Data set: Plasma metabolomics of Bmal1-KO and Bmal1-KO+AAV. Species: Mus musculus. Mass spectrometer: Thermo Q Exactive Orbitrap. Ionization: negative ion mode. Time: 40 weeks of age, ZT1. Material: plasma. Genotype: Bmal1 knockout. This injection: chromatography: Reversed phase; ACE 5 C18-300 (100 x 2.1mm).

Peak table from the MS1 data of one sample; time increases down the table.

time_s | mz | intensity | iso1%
49 | 302.100 | 3.2e5 | -
49 | 187.072 | 3.0e5 | -
49 | 272.978 | 2.0e5 | -
49 | 354.151 | 1.7e5 | -
49 | 158.065 | 1.6e5 | -
49 | 404.685 | 1.4e5 | -
49 | 472.858 | 1.4e5 | -
49 | 194.985 | 1.3e5 | -
49 | 398.694 | 1.3e5 | -
49 | 234.044 | 4.8e5 | -
49 | 372.913 | 4.0e5 | -
49 | 363.938 | 2.3e5 | -
49 | 141.980 | 2.1e5 | -
49 | 296.801 | 1.3e5 | -
49 | 307.114 | 9.6e4 | -
50 | 258.055 | 4.9e5 | -
50 | 305.980 | 3.1e5 | -
50 | 121.944 | 2.6e5 | -
50 | 272.053 | 2.1e5 | -
50 | 229.047 | 1.5e5 | -
50 | 347.964 | 1.5e5 | -
50 | 321.953 | 1.4e5 | -
50 | 290.949 | 1.2e5 | -
50 | 178.886 | 1.2e5 | -
50 | 278.003 | 1.1e5 | -
50 | 439.868 | 1.1e5 | -
50 | 221.950 | 1.1e5 | -
50 | 243.082 | 1.0e5 | -
50 | 333.060 | 1.0e5 | -
50 | 441.864 | 9.4e4 | -
50 | 622.489 | 9.4e4 | -
50 | 164.038 | 4.5e5 | -
50 | 248.021 | 4.2e5 | -
50 | 290.005 | 3.2e5 | -
50 | 342.963 | 2.7e5 | -
50 | 430.872 | 2.2e5 | -
50 | 250.018 | 1.7e5 | -
50 | 269.017 | 1.6e5 | -
50 | 550.783 | 1.3e5 | -
50 | 315.093 | 1.2e5 | -
50 | 492.822 | 1.2e5 | -
50 | 300.038 | 1.2e5 | -
50 | 344.101 | 1.0e5 | -
50 | 356.940 | 6.5e5 | -
50 | 285.004 | 4.8e5 | -
50 | 300.978 | 4.5e5 | -
50 | 340.966 | 4.1e5 | -
50 | 314.956 | 2.7e5 | -
50 | 365.934 | 2.6e5 | -
50 | 423.893 | 1.7e5 | -
50 | 564.761 | 1.5e5 | -
50 | 292.807 | 1.3e5 | -
50 | 349.960 | 1.2e5 | -
50 | 336.956 | 1.2e5 | -
50 | 458.651 | 1.2e5 | -
50 | 564.530 | 1.0e5 | -
50 | 462.645 | 9.5e4 | -
50 | 175.085 | 9.4e4 | -
50 | 185.056 | 6.1e5 | -
50 | 212.062 | 3.9e5 | -
50 | 374.911 | 2.5e5 | -
50 | 307.975 | 2.4e5 | -
50 | 292.002 | 2.1e5 | -
50 | 241.023 | 1.9e5 | -
50 | 429.123 | 1.6e5 | -
50 | 334.958 | 1.4e5 | -
50 | 316.952 | 1.3e5 | -
50 | 203.368 | 1.3e5 | -
50 | 90.027 | 1.2e5 | -
50 | 398.924 | 1.2e5 | -
50 | 379.911 | 1.2e5 | -
50 | 381.909 | 1.2e5 | -
50 | 308.780 | 1.1e5 | -
50 | 144.030 | 1.1e5 | -
50 | 379.082 | 1.0e5 | -
50 | 117.019 | 6.2e5 | -
50 | 100.003 | 3.5e5 | -
50 | 432.869 | 2.8e5 | -
50 | 400.922 | 1.5e5 | -
50 | 133.014 | 1.4e5 | -
50 | 347.994 | 1.3e5 | -
50 | 284.011 | 1.1e5 | -
50 | 278.829 | 1.1e5 | -
50 | 98.024 | 9.9e4 | -
50 | 212.022 | 9.6e4 | -
51 | 306.968 | 7.6e5 | -
51 | 306.931 | 4.5e5 | -
51 | 178.975 | 3.6e5 | -
51 | 184.863 | 2.5e5 | -
51 | 201.053 | 2.2e5 | -
51 | 377.085 | 2.2e5 | -
51 | 476.846 | 1.2e5 | -
51 | 202.765 | 1.1e5 | -
51 | 180.972 | 1.1e5 | -
51 | 610.734 | 1.0e5 | -
51 | 115.087 | 2.4e5 | -
51 | 294.803 | 1.8e5 | -
51 | 478.842 | 1.6e5 | -
51 | 496.812 | 1.2e5 | -
51 | 318.984 | 1.1e5 | -
